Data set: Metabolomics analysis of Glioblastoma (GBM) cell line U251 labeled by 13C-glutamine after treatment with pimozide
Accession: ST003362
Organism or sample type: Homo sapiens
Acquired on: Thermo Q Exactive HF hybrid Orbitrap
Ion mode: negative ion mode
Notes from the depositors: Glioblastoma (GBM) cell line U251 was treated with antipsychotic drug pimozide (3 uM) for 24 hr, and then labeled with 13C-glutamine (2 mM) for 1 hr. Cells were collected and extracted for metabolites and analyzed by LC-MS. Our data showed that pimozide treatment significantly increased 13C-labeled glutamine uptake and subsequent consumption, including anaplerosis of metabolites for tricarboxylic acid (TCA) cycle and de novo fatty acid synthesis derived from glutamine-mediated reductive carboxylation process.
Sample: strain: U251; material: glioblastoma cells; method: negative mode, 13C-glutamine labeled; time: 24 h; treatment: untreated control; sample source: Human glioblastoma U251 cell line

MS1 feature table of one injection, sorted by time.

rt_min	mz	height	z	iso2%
1.05	501.823	1.1e6	-	-
1.05	506.626	1.1e6	-	-
1.05	574.566	1.1e6	-	-
1.05	274.792	1.0e6	-	-
1.05	564.584	9.4e5	-	-
1.05	580.557	9.0e5	-	-
1.05	386.760	8.7e5	-	-
1.05	156.878	8.3e5	-	-
1.05	448.668	7.9e5	-	-
1.05	398.695	7.8e5	-	-
1.05	620.547	7.8e5	-	-
1.05	498.638	7.3e5	-	-
1.05	332.750	7.1e5	-	-
1.05	390.709	7.0e5	-	-
1.05	557.786	6.9e5	-	-
1.05	291.926	6.6e5	-	-
1.05	522.599	6.5e5	-	-
1.05	636.520	6.3e5	-	-
1.05	456.654	6.2e5	-	-
1.05	404.734	6.2e5	-	-
1.05	293.923	6.0e5	-	-
1.05	559.782	6.0e5	-	-
1.05	464.641	5.9e5	-	-
1.05	678.507	5.5e5	-	-
1.05	594.534	5.5e5	-	-
1.05	556.598	5.3e5	-	-
1.05	634.523	5.3e5	-	-
1.05	410.743	5.2e5	-	-
1.05	358.707	5.1e5	-	-
1.05	302.746	4.9e5	-	-
1.05	418.662	4.7e5	-	-
1.05	409.841	4.7e5	-	-
1.05	508.623	4.6e5	-	-
1.05	476.621	4.5e5	-	-
1.05	592.538	4.5e5	-	-
1.05	808.399	4.4e5	-	-
1.05	504.674	4.3e5	-	-
1.05	402.736	4.3e5	-	-
1.05	514.611	4.3e5	-	-
1.05	616.553	4.3e5	-	-
1.05	446.717	4.2e5	-	-
1.05	542.629	4.1e5	-	-
1.05	622.543	4.0e5	-	-
1.05	794.424	4.0e5	-	-
1.05	792.425	3.9e5	-	-
1.05	506.671	3.9e5	-	-
1.05	348.773	3.9e5	-	-
1.05	536.576	3.8e5	-	-
1.05	406.730	3.8e5	-	-
1.05	692.484	3.8e5	-	-
1.05	523.630	3.7e5	-	-
1.05	297.883	3.6e5	-	-
1.05	467.800	3.6e5	-	-
1.05	455.845	3.4e5	-	-
1.05	406.683	3.3e5	-	-
1.05	448.714	3.1e5	-	-
1.05	596.530	3.1e5	-	-
1.05	555.788	3.0e5	-	-
1.05	469.796	3.0e5	-	-
1.05	522.641	2.9e5	-	-
1.05	348.724	1.9e5	-	-
1.05	411.837	1.7e5	-	-
1.05	597.559	1.6e5	-	-
1.05	627.535	1.6e5	-	-
1.06	170.855	5.2e5	-	-
1.06	534.578	4.3e5	-	-
1.06	360.704	3.6e5	-	-
1.06	694.480	3.4e5	-	-
1.06	459.839	3.2e5	-	-
1.06	233.968	8.3e5	-	-
1.06	412.741	3.6e5	-	-
1.06	484.670	3.6e5	-	-
1.06	416.666	3.6e5	-	-
1.06	230.810	3.3e5	-	-
1.06	572.569	3.3e5	-	-
1.06	463.845	2.8e5	-	-
1.06	130.889	2.7e5	-	-
1.06	470.698	1.6e5	-	-
1.06	499.827	1.1e6	-	-
1.06	346.727	1.0e6	-	-
1.06	390.756	9.3e5	-	-
1.06	346.775	7.4e5	-	-
1.06	300.749	7.3e5	-	-
1.06	497.829	5.5e5	-	-
1.06	341.924	5.3e5	-	-
1.06	347.927	4.8e5	-	-
1.06	235.965	4.8e5	-	-
1.06	407.884	4.6e5	-	-
1.06	465.842	3.9e5	-	-
1.06	131.083	3.4e5	-	-
1.06	172.831	3.2e5	-	-
1.06	189.858	3.1e5	-	-
1.06	443.864	1.1e6	-	-
1.06	332.798	9.0e5	-	-
1.06	344.778	5.5e5	-	-
1.06	503.819	4.5e5	-	-
1.06	515.801	4.4e5	-	-
1.06	170.833	4.3e5	-	-
1.06	523.800	4.0e5	-	-
1.06	355.841	1.6e5	-	-
1.07	441.868	1.5e6	-	-
1.07	181.966	1.4e6	-	-
1.07	385.904	8.1e5	-	-
1.07	274.839	7.4e5	-	-
1.07	281.969	5.2e5	-	-
1.07	445.860	5.0e5	-	-
1.07	243.923	4.6e5	-	-
1.07	409.986	4.0e5	-	-
1.07	407.989	2.2e5	-	-
1.07	260.979	2.0e5	-	-
1.07	181.039	1.7e5	-	-
1.07	439.871	7.5e5	-	-
1.07	339.928	5.9e5	-	-
1.07	74.025	5.7e5	-	-
1.07	224.011	4.2e5	-	-
1.07	196.976	4.0e5	-	-
1.07	357.839	2.3e5	-	-
1.07	324.998	2.0e5	-	-
1.07	422.850	5.7e5	-	-
1.07	417.834	5.3e5	-	-
1.07	466.832	4.9e5	-	-
1.07	522.792	4.8e5	-	-
1.07	462.837	3.9e5	-	-
1.07	384.953	2.4e5	-	-
1.07	524.789	2.2e5	-	-
1.07	415.836	2.1e5	-	-
1.07	406.876	1.3e6	-	-
1.08	188.052	1.4e6	-	-
1.08	286.955	7.2e5	-	-
1.08	230.000	7.0e5	-	-
1.08	183.963	5.9e5	-	-
1.08	357.878	4.9e5	-	-
1.08	152.083	4.6e5	-	-
1.08	420.853	4.0e5	-	-
1.08	345.897	3.8e5	-	-
1.08	385.957	3.6e5	-	-
1.08	459.816	3.2e5	-	-
1.08	346.921	1.6e6	-	-
1.08	304.936	1.5e6	-	-
1.08	348.917	1.5e6	-	-
1.08	343.900	1.4e6	-	-
1.08	341.903	1.1e6	1	-
1.08	404.879	1.1e6	-	-
1.08	306.932	1.1e6	-	-
1.08	401.859	1.0e6	-	-
1.08	299.919	9.7e5	-	-
1.08	194.002	8.7e5	-	-
1.08	248.974	8.5e5	-	-
1.08	292.956	8.1e5	-	-
1.08	219.046	8.1e5	-	-
1.08	399.861	7.7e5	-	-
1.08	301.916	7.4e5	-	-
1.08	408.873	7.1e5	-	-
1.08	464.834	6.3e5	-	-
1.08	403.856	6.0e5	-	-
1.08	319.922	5.5e5	-	-
1.08	350.914	5.3e5	-	-
1.08	287.939	5.2e5	-	-
1.08	466.878	4.7e5	-	-
1.08	298.059	4.5e5	-	-
1.08	427.037	2.7e5	-	-
1.08	359.875	2.6e5	-	-
1.08	319.114	2.6e5	-	-
1.08	404.072	2.5e5	-	-
1.08	171.038	2.5e5	-	-
1.08	355.065	2.1e5	-	-
1.08	369.078	8.8e5	-	-
1.08	147.043	6.9e5	-	-
1.08	326.935	6.8e5	-	-
1.08	479.978	5.2e5	-	-
1.08	210.016	5.1e5	-	-
1.08	399.054	3.0e5	-	-
1.08	484.994	2.7e5	-	-
1.08	236.041	1.9e5	-	-
1.08	91.050	1.8e5	-	-
1.08	324.938	7.2e5	-	-
1.08	211.971	4.9e5	-	-
1.08	221.976	4.7e5	-	-
1.08	220.032	1.7e5	-	-
1.08	82.972	1.5e6	-	-
1.08	364.061	1.4e6	-	-
1.08	219.978	1.2e6	-	-
1.08	324.130	4.0e5	-	-
1.08	156.025	2.3e5	-	-
1.08	306.082	2.1e5	-	-
1.08	191.011	1.9e5	-	-
1.09	208.019	1.2e6	-	-
1.09	152.060	1.1e6	-	-
1.09	134.037	9.5e5	-	-
1.09	250.860	7.5e5	-	-
1.09	303.002	7.3e5	-	-
1.09	321.919	5.2e5	-	-
1.09	277.050	4.9e5	-	-
1.09	352.028	4.8e5	-	-
1.09	189.989	1.1e6	-	-
1.09	294.069	7.9e5	-	-
1.09	138.971	7.4e5	-	-
1.09	403.904	6.2e5	-	-
1.09	364.892	6.0e5	-	-
1.09	270.037	5.8e5	-	-
1.09	191.985	5.7e5	-	-
1.09	214.049	5.1e5	-	-
1.09	282.954	2.8e5	-	-
1.09	407.989	2.6e5	-	-
1.09	187.038	1.4e6	-	-
1.09	345.945	1.3e6	-	-
1.09	242.080	9.3e5	-	-
1.09	408.920	9.2e5	-	-
1.09	350.030	6.1e5	-	-
1.09	284.949	6.0e5	-	-
1.09	362.894	5.6e5	-	-
1.09	352.959	5.3e5	-	-
1.09	138.915	5.2e5	-	-
1.09	235.965	4.7e5	-	-
1.09	386.938	4.7e5	-	-
1.09	104.063	4.4e5	-	-
1.09	405.902	3.7e5	-	-
1.09	231.998	3.3e5	-	-
1.09	276.128	2.7e5	-	-
1.09	293.042	2.4e5	-	-
1.09	340.073	2.3e5	-	-
1.09	366.935	1.9e5	-	-
1.10	350.962	1.3e6	-	-
1.10	154.028	7.3e5	-	-
1.10	168.043	6.9e5	-	-
1.10	274.886	6.7e5	-	-
1.10	248.863	6.5e5	-	-
1.10	359.044	6.1e5	-	-
1.10	189.035	4.9e5	-	-
1.10	462.037	2.6e5	-	-
1.10	98.974	2.5e5	-	-
1.10	286.819	2.3e5	-	-
1.10	275.053	1.2e6	-	-
1.10	297.107	9.9e5	-	-
1.10	170.902	5.1e5	-	-
1.10	468.875	2.4e5	-	-
1.10	388.936	3.4e5	-	-
1.10	171.007	2.5e5	-	-
1.10	159.845	2.5e5	-	-
1.10	174.046	2.3e5	-	-
1.10	286.995	2.1e5	-	-
1.10	332.845	4.2e5	-	-
1.11	410.917	5.4e5	-	-
1.11	440.055	2.2e5	-	-
1.11	336.071	2.0e5	-	-
1.11	293.003	1.6e6	-	-
1.11	287.986	1.3e6	-	-
1.11	263.960	1.2e6	-	-
1.11	243.957	6.2e5	-	-
1.11	323.107	5.8e5	-	-
1.11	269.014	5.7e5	-	-
1.11	422.019	5.3e5	-	-
1.11	214.033	2.5e5	-	-
1.11	390.979	2.4e5	-	-
1.11	521.983	2.1e5	-	-
1.11	103.059	7.3e5	-	-
1.11	400.038	6.8e5	-	-
1.11	318.091	5.5e5	-	-
1.11	207.005	5.3e5	-	-
1.11	405.055	5.2e5	-	-
1.11	345.089	2.5e5	-	-
1.11	276.935	2.3e5	-	-
1.11	270.018	1.9e5	-	-
1.11	358.053	2.4e5	-	-
1.12	206.967	2.2e5	-	-
1.12	271.918	1.9e5	-	-
1.12	437.022	5.9e5	-	-
1.12	379.063	1.6e6	-	-
1.12	315.080	1.6e6	-	-
1.12	120.012	1.0e6	-	-
1.12	337.063	9.5e5	-	-
1.12	406.062	7.3e5	-	-
1.12	401.045	6.8e5	-	-
1.12	235.942	6.6e5	-	-
1.12	328.980	5.9e5	-	-
1.12	152.067	4.7e5	-	-
1.12	459.004	2.5e5	-	-
1.12	247.010	2.3e5	-	-
1.12	499.022	1.7e5	-	-
1.12	249.039	1.5e6	-	-
1.12	192.018	1.2e6	-	-
1.12	244.022	1.1e6	-	-
1.12	253.010	1.0e6	-	-
1.12	176.936	8.0e5	-	-
1.12	240.958	6.2e5	-	-
1.12	220.797	5.0e5	-	-
1.12	130.042	4.9e5	-	-
1.12	464.020	4.5e5	-	-
1.12	501.004	2.5e5	-	-
1.12	504.039	2.5e5	-	-
1.12	174.088	2.3e5	-	-
1.13	269.983	1.1e6	-	-
1.13	442.039	7.9e5	-	-
1.13	247.994	4.6e5	-	-
1.13	274.792	1.6e5	-	-
1.13	349.924	5.2e5	-	-
1.13	443.046	7.5e5	-	-
1.13	216.881	5.1e5	-	-
1.13	329.987	1.6e6	-	-
1.13	327.943	1.4e6	-	-
1.13	212.023	1.2e6	-	-
1.13	247.057	9.7e5	-	-
1.13	213.080	4.0e5	-	-
1.13	125.873	1.7e5	-	-
1.14	421.064	6.4e5	-	-
1.14	387.946	6.3e5	-	-
1.14	499.997	2.2e5	-	-
1.14	417.834	1.7e5	-	-
1.14	308.005	6.1e5	-	-
1.14	350.031	1.6e5	-	-
1.14	385.901	8.8e5	-	-
1.14	405.886	3.5e5	-	-
1.14	222.842	3.4e5	-	-
1.14	445.905	3.0e5	-	-
1.14	120.981	2.1e5	-	-
1.14	338.066	1.7e5	-	-
1.14	289.969	1.6e6	-	-
1.14	503.958	1.2e6	-	-
1.14	561.917	5.2e5	-	-
1.14	269.038	3.6e5	-	-
1.14	389.943	1.7e5	-	-
1.14	224.933	1.7e5	-	-
1.15	136.918	1.4e6	-	-
1.15	203.067	2.9e5	-	-
1.15	465.842	1.7e5	-	-
1.15	136.863	1.6e6	-	-
1.15	194.946	5.2e5	-	-
1.15	192.988	4.6e5	-	-
1.15	447.901	1.6e5	-	-
1.15	228.860	1.8e5	-	-
1.15	224.839	1.7e5	-	-
1.16	347.927	7.4e5	-	-
1.16	291.966	5.9e5	-	-
1.16	188.957	1.8e5	-	-
1.16	157.037	3.2e5	-	-
1.16	601.008	1.6e6	1	-
1.17	441.863	3.7e5	-	-
1.17	138.860	1.8e5	-	-
1.17	165.836	1.6e6	-	-
1.17	622.991	1.0e6	-	-
1.17	387.898	3.0e5	-	-
1.17	332.798	6.3e5	-	-
1.17	407.883	3.5e5	-	-
1.17	351.969	3.3e5	-	-
1.17	196.074	3.1e5	-	-
1.17	229.046	2.0e5	-	-
1.17	680.951	1.8e5	-	-
1.17	137.987	1.7e5	-	-
1.18	366.057	5.4e5	-	-
1.18	504.942	5.4e5	-	-
1.18	138.915	4.3e5	-	-
1.18	644.988	1.2e6	-	-
1.18	646.986	4.3e5	-	-
1.18	296.999	3.9e5	-	-
1.18	409.928	3.4e5	-	-
1.18	274.791	3.2e5	-	-
1.18	702.948	3.2e5	-	-
1.18	276.884	1.8e5	-	-
1.18	389.943	1.8e5	-	-
1.18	213.078	2.7e5	-	-
1.18	603.005	1.6e5	-	-
1.18	165.034	2.9e5	-	-
1.18	218.801	2.8e5	-	-
1.18	424.976	3.6e5	-	-
1.18	403.997	3.5e5	-	-
1.19	645.990	2.7e5	-	-
1.19	589.033	1.7e5	-	-
1.19	120.981	2.4e5	-	-
1.19	402.010	1.4e6	-	-
1.19	236.866	3.6e5	-	-
1.19	704.946	2.9e5	-	-
1.19	334.842	2.6e5	-	-
1.19	377.085	6.9e5	-	-
1.19	459.969	3.5e5	-	-
1.20	198.917	2.8e5	-	-
1.20	268.085	1.6e5	-	-
1.20	187.861	5.4e5	-	-
1.20	175.072	3.6e5	-	-
1.20	149.009	2.9e5	-	-
1.20	200.805	5.6e5	-	-
1.20	171.006	1.7e5	-	-
1.21	442.676	4.2e5	-	-
1.21	159.845	2.7e5	-	-
1.21	234.869	5.9e5	-	-
1.21	152.986	4.5e5	-	-
1.21	386.762	4.3e5	-	-
1.21	332.845	3.4e5	-	-
1.21	98.974	2.7e5	-	-
1.21	246.046	2.4e5	-	-
1.21	209.011	2.0e5	-	-
1.21	196.976	1.6e5	-	-
1.21	179.056	4.0e5	-	-
1.21	170.833	3.5e5	-	-
1.21	296.999	3.3e5	-	-
1.21	286.819	2.7e5	-	-
1.21	323.954	2.5e5	-	-
1.21	504.629	1.6e5	-	-
1.21	222.044	3.2e5	-	-
1.21	400.692	2.6e5	-	-
1.22	309.102	6.9e5	-	-
